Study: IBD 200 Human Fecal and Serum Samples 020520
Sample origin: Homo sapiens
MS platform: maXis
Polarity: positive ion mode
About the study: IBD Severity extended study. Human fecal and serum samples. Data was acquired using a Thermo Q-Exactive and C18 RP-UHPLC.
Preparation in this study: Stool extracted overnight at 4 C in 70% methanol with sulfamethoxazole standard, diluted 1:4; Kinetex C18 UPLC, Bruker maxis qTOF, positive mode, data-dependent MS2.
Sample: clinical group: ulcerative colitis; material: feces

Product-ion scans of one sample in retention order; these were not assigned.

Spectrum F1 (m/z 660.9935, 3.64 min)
major, 50-100%: [657.3643; 658.3695]
minor, 0-15%: [659.3741]

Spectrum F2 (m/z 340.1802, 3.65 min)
major, 50-100%: [243.0559; 259.0716; 340.1812]
moderate, 15-50%: [126.0871]

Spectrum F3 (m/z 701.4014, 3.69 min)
major, 50-100%: [701.3926]
minor, 0-15%: [644.0119; 645.0368; 699.3629]

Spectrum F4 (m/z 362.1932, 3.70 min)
major, 50-100%: [362.1886]
moderate, 15-50%: [89.0615; 209.0778; 227.0475; 245.1408; 307.1180; 359.6883]

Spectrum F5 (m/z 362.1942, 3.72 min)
major, 50-100%: [362.1929]
moderate, 15-50%: [120.0791; 129.1023; 173.1263]
minor, 0-15%: [133.0851; 188.0655]

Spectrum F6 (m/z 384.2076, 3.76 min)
major, 50-100%: [384.2029]
moderate, 15-50%: [89.0577; 265.0809; 323.0870]
minor, 0-15%: [147.1141; 277.8380; 360.2430; 382.2088]

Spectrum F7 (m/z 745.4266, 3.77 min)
major, 50-100%: [745.4200]
minor, 0-15%: [89.0584; 304.1206; 395.0701]

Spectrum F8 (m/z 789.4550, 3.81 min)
major, 50-100%: [789.4432]
minor, 0-15%: [786.3709]

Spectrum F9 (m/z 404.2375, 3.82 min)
major, 50-100%: [101.0664; 120.0827; 177.1035; 209.0830]

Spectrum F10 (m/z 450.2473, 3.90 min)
major, 50-100%: [450.2447]
minor, 0-15%: [144.0742; 177.1101; 180.0995; 447.2207; 447.7328; 448.7456]

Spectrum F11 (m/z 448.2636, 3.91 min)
major, 50-100%: [303.1315; 446.2377]

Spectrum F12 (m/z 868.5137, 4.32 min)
major, 50-100%: [868.5073]
minor, 0-15%: [180.0969; 295.1313; 367.1294; 655.3091]

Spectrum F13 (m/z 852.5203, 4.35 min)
major, 50-100%: [852.5135]
minor, 0-15%: [239.0904]

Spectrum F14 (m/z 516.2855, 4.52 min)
major, 50-100%: [396.3258]
moderate, 15-50%: [397.3282]
minor, 0-15%: [120.0821; 197.0816; 237.1021; 285.1160; 328.1237]

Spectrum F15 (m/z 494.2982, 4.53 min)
major, 50-100%: [396.3266; 414.3359]
moderate, 15-50%: [415.3373]
minor, 0-15%: [397.3294; 416.3375]

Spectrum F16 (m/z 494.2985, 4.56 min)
major, 50-100%: [414.3357]
moderate, 15-50%: [396.3278; 397.3301; 415.3408]
minor, 0-15%: [211.1575; 277.1360; 411.2233; 416.3470]

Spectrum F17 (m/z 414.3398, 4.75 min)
major, 50-100%: [414.3354]
minor, 0-15%: [137.0579; 180.0971]

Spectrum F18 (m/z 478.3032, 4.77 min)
major, 50-100%: [380.3315]
moderate, 15-50%: [381.3352; 398.3419; 478.3005]
minor, 0-15%: [195.1001; 197.0824; 306.0797; 382.3398; 399.3499]

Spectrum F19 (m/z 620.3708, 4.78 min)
major, 50-100%: [540.0049]
moderate, 15-50%: [477.9903; 558.0173]
minor, 0-15%: [73.0258; 80.0553; 125.9894; 133.0847; 289.9440; 309.9454; 329.9579; 331.9526; 351.9590; 352.9482; 353.9496; 373.9633; 391.9754; 393.9708; 395.9669; 411.9765; 413.9750; 415.9709; 455.9872; 457.9881; 475.9929; 478.9835; 494.0010; 541.0061; 559.0194]

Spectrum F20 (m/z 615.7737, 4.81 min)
major, 50-100%: [180.1001]
minor, 0-15%: [120.0819; 181.1017; 221.1282; 305.1837; 306.1750; 330.1326]

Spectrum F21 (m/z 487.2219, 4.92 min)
major, 50-100%: [273.2217; 430.3311]
moderate, 15-50%: [255.2059; 383.2919; 412.3180; 431.3341; 472.3455]
minor, 0-15%: [82.0403; 121.0632; 145.1006; 147.0846; 158.1119; 161.1297; 162.1357; 165.0914; 165.1256; 173.1297; 178.1207; 180.1019; 209.0779; 215.1853; 274.2260; 301.1588; 361.1778; 370.2210; 413.3199; 449.2143; 463.2391]

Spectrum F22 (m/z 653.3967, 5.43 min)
major, 50-100%: [236.1269]
moderate, 15-50%: [361.2112]
minor, 0-15%: [176.1061; 237.1268; 251.0843; 362.2136; 589.2311; 617.3229; 650.3388]

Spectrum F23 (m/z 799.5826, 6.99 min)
major, 50-100%: [355.2604]
moderate, 15-50%: [356.2647; 373.2748]
minor, 0-15%: [137.0568; 161.1299; 177.0876; 179.0706; 267.1160; 357.2716]

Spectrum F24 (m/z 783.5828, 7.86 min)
major, 50-100%: [355.2633]
moderate, 15-50%: [356.2692]
minor, 0-15%: [128.9511; 179.0371; 226.9531; 247.1710; 311.1448; 337.2541; 357.2755; 373.2707; 747.5596]

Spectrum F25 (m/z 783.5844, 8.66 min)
major, 50-100%: [355.2636]
moderate, 15-50%: [356.2661; 357.2709]
minor, 0-15%: [137.0588; 226.9600; 358.2782; 481.2340; 711.5272; 729.5437]

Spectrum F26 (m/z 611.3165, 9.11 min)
major, 50-100%: [123.0399; 200.9520; 609.3419]
moderate, 15-50%: [137.0556; 181.0847; 193.0830; 195.0971; 226.9479; 237.1092; 253.0983; 280.8905; 311.1471; 336.9279]
minor, 0-15%: [64.9766; 121.0605; 153.0532; 164.0789; 179.0634; 179.1031; 197.0757; 209.0732; 211.0909; 216.9233; 223.0905; 235.1304; 251.1229; 265.1018; 283.1110]

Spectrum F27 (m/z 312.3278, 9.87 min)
major, 50-100%: [312.3258]
minor, 0-15%: [67.0548; 83.0849; 88.0743; 90.9743; 97.0651; 102.0904; 105.0695; 117.1110; 181.0807]

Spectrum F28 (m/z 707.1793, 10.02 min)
major, 50-100%: [123.0397; 137.0578; 193.0828; 200.9515; 226.9511]
moderate, 15-50%: [80.9466; 90.9745; 175.0303; 216.9206; 223.0607; 295.1485; 298.9639; 309.1266; 311.1492; 385.1835; 501.2303; 703.5169]

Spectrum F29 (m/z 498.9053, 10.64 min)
major, 50-100%: [226.9501]
moderate, 15-50%: [90.9755; 123.0394; 158.9637; 237.1080; 497.2330]
minor, 0-15%: [137.0559; 164.0811; 177.0878; 179.0677; 179.1018; 195.0959; 197.0789; 209.0802; 211.0915; 235.1301; 251.0905; 253.0984; 265.1026; 267.1168; 293.1361; 295.1136; 295.1526; 309.1267; 309.1714; 362.9255; 496.2578; 496.3308]

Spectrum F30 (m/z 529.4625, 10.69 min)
major, 50-100%: [529.4591]
moderate, 15-50%: [158.9622; 200.9518]
minor, 0-15%: [83.0601; 90.9739; 123.0385; 124.0909; 125.0194; 132.9855; 140.8998; 164.0780; 181.0852; 191.0294; 195.0954; 197.0772; 211.0941; 216.9191; 223.0940; 224.0959; 226.9535; 237.1109; 263.1364; 467.2187; 526.3115; 527.4626]

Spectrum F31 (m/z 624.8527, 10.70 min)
major, 50-100%: [622.0283]
minor, 0-15%: [90.9757; 123.0421; 193.0801; 197.0762; 200.9502; 216.9228; 226.9498; 393.9671; 455.9857; 477.9916; 540.0079; 623.0295]

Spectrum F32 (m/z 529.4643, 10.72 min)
major, 50-100%: [529.4600]
moderate, 15-50%: [90.9767; 158.9618; 527.4437]
minor, 0-15%: [123.0405; 164.0794; 165.0864; 179.1022; 193.0790; 200.9529; 208.8862; 209.0775; 211.0900; 226.9503; 237.1057; 259.1314; 295.1112; 361.8104; 430.3368; 513.2719; 527.2818]

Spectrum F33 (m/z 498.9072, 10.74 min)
major, 50-100%: [226.9489]
moderate, 15-50%: [90.9742; 123.0399; 137.0572; 158.9626; 195.0984; 237.1066]
minor, 0-15%: [164.0788; 177.0871; 181.0793; 184.8878; 193.0833; 194.0793; 197.0774; 228.9577; 251.1250; 251.1548; 267.1181; 294.9381; 295.1511; 298.9724; 311.1421; 311.1820; 325.1647; 365.1827; 429.2119; 496.2578; 497.2425]

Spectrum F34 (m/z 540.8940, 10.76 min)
major, 50-100%: [200.9519]
moderate, 15-50%: [226.9521; 336.9261; 351.1743; 539.2805]
minor, 0-15%: [90.9767; 123.0388; 137.0542; 181.0821; 195.0940; 206.8921; 209.1155; 216.9218; 223.0926; 237.1063; 237.1411; 251.1198; 267.1173; 271.1120; 277.1432; 283.1145; 299.3094; 338.1632; 353.1553; 409.2217; 411.2402; 413.1805; 538.2704]

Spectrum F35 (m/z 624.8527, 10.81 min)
major, 50-100%: [622.0282]
moderate, 15-50%: [540.0043; 623.0295]
minor, 0-15%: [90.9743; 158.9634; 200.9561; 216.9216; 226.9498; 295.1499; 311.1447; 351.1778; 413.9742; 455.9808; 475.9933; 477.9839; 541.0051; 558.0110; 621.9590]

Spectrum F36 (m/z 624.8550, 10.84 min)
major, 50-100%: [622.0294]
moderate, 15-50%: [623.0336]
minor, 0-15%: [90.9756; 123.0401; 158.9621; 216.9232; 218.9208; 226.9495; 265.1043; 311.1434; 323.1443; 352.8991; 393.9621; 421.1815; 477.9927; 540.0093; 558.0112; 559.0141]

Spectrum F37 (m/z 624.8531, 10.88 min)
major, 50-100%: [622.0278]
minor, 0-15%: [123.0415; 200.9508; 226.9490; 295.1482; 352.8997; 362.9254; 420.8861; 623.0303; 623.3181]

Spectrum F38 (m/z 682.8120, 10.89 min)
major, 50-100%: [226.9484; 352.9005; 420.8836]
moderate, 15-50%: [123.0411; 195.0626; 195.1000; 211.0936; 216.9202; 218.9161; 253.1059; 295.1543; 309.1310; 323.1488; 337.1602; 342.8683; 344.8633; 351.1828; 354.8942; 408.9541; 410.8560; 412.8486; 422.7805; 422.8869; 478.9507; 679.3605; 679.4885; 680.3549]

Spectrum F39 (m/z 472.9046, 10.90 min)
major, 50-100%: [200.9502]
minor, 0-15%: [80.9504; 90.9756; 123.0392; 135.0035; 137.0577; 163.0707; 179.0641; 193.0793; 197.0762; 208.8890; 216.9281; 218.9193; 235.1252; 237.1052; 253.1414; 271.1123; 280.1104; 312.2004; 337.1267; 339.1388; 371.1817; 385.1786; 397.1938; 407.2009; 470.2572; 471.2214; 471.3734]

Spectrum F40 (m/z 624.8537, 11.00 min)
major, 50-100%: [622.0287]
moderate, 15-50%: [623.0327]
minor, 0-15%: [90.9755; 121.0647; 132.9867; 158.9615; 175.0328; 200.9511; 216.9220; 218.9186; 226.9510; 237.1058; 295.1514; 309.1660; 323.1447; 352.8956; 476.0052; 477.9904; 540.0062; 541.0062]

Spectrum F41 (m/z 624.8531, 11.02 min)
major, 50-100%: [622.0289]
moderate, 15-50%: [623.0300]
minor, 0-15%: [90.9753; 123.0410; 181.0851; 216.9215; 226.9497; 323.1439; 477.9894; 540.0057]

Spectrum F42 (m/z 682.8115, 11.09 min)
major, 50-100%: [226.9521; 410.8564]
moderate, 15-50%: [123.0386; 153.0537; 158.9623; 211.0951; 216.9200; 218.9176; 253.1063; 271.1114; 311.1475; 335.1827; 336.9260; 342.8681; 344.8618; 349.1653; 352.8995; 362.9285; 365.1507; 409.2125; 412.8535; 420.8838; 478.8432; 478.9902; 679.3233; 679.3839; 680.3733; 680.5234]

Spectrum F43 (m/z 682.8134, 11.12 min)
major, 50-100%: [216.9209; 226.9498]
moderate, 15-50%: [123.0384; 158.9590; 181.0865; 193.0843; 207.0991; 218.9213; 267.1219; 284.9008; 295.1458; 298.9675; 310.1375; 336.9235; 342.8742; 344.8575; 352.8964; 355.1782; 410.8496; 412.8500; 413.1811; 420.8800; 425.2487; 480.9178; 496.2527; 679.4481; 680.3163; 680.3864]

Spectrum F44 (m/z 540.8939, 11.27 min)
major, 50-100%: [200.9516]
moderate, 15-50%: [123.0406; 193.0812; 216.9209; 237.1066; 336.9266; 539.2819]
minor, 0-15%: [83.0592; 121.0604; 163.0710; 165.0491; 181.0828; 197.0792; 205.0455; 208.8910; 223.0936; 226.9488; 239.1274; 251.0888; 253.1043; 253.1387; 281.1333; 295.1501; 313.1202; 353.1525; 409.2117; 411.2360; 538.2705]

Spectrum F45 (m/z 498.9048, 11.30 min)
major, 50-100%: [226.9501]
moderate, 15-50%: [123.0410; 158.9629]
minor, 0-15%: [80.9461; 83.0582; 90.9738; 97.0634; 122.0647; 137.0559; 177.0849; 181.0811; 193.0811; 197.0784; 209.0834; 211.0930; 216.9185; 223.0895; 237.1093; 251.1277; 255.1168; 267.1181; 283.1125; 293.1330; 307.1521; 309.1363; 353.1990; 367.1716; 497.2453]

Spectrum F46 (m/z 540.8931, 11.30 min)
major, 50-100%: [200.9511]
moderate, 15-50%: [137.0561; 181.0833; 193.0835; 216.9200; 237.1078; 336.9235]
minor, 0-15%: [123.0405; 124.0456; 139.0357; 177.0873; 179.0637; 195.0610; 197.0729; 198.9528; 209.0765; 218.9252; 226.9507; 279.1676; 293.1327; 295.1108; 295.1489; 351.1745; 409.2205; 473.2317; 538.2763; 539.2565; 539.3065]

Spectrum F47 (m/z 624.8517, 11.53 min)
major, 50-100%: [622.0278]
moderate, 15-50%: [226.9496]
minor, 0-15%: [90.9756; 123.0415; 158.9620; 181.0841; 195.0953; 200.9504; 216.9212; 218.9147; 227.9517; 237.1060; 295.1107; 307.1547; 393.9725; 455.9954; 477.9876; 540.0023; 558.0034; 623.0303]

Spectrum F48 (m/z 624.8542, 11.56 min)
major, 50-100%: [622.0291]
moderate, 15-50%: [226.9504; 623.0330]
minor, 0-15%: [90.9758; 121.0610; 123.0404; 158.9610; 195.0959; 200.9517; 209.0772; 216.9198; 218.9185; 237.1106; 239.0805; 311.1512; 352.8958; 362.9255; 455.9897; 477.9807; 540.0021; 558.0134]

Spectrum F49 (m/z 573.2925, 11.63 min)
major, 50-100%: [571.5060]
minor, 0-15%: [123.0404; 132.9860; 137.0561; 145.0256; 160.1239; 177.0856; 181.0802; 191.0286; 194.0899; 195.0950; 200.9537; 211.0989; 216.9175; 218.9197; 221.1181; 226.9476; 267.1216; 277.1369; 298.9843; 311.1456; 349.1613; 515.4316; 570.3113; 571.2665; 571.3085; 571.4396]

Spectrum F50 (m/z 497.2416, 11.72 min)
major, 50-100%: [90.9748; 158.9628; 226.9503]
moderate, 15-50%: [123.0402; 237.1098]
minor, 0-15%: [122.0657; 137.0567; 181.0819; 193.0800; 209.0735; 223.0987; 239.1209; 249.1128; 251.0883; 251.1242; 252.1253; 253.1079; 267.1172; 295.1505; 309.1634; 323.1512; 326.1740; 405.1902; 431.2096]

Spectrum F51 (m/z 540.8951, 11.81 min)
major, 50-100%: [200.9504]
moderate, 15-50%: [123.0398; 181.0814; 237.1061; 336.9229; 539.2877]
minor, 0-15%: [121.0616; 132.9838; 169.0419; 179.0687; 195.1063; 197.0764; 209.0830; 216.9220; 218.9156; 221.0773; 226.9485; 251.1317; 253.1413; 256.2599; 279.1227; 291.1137; 295.1516; 311.1422; 353.1883; 404.9142; 538.3058; 539.2456]
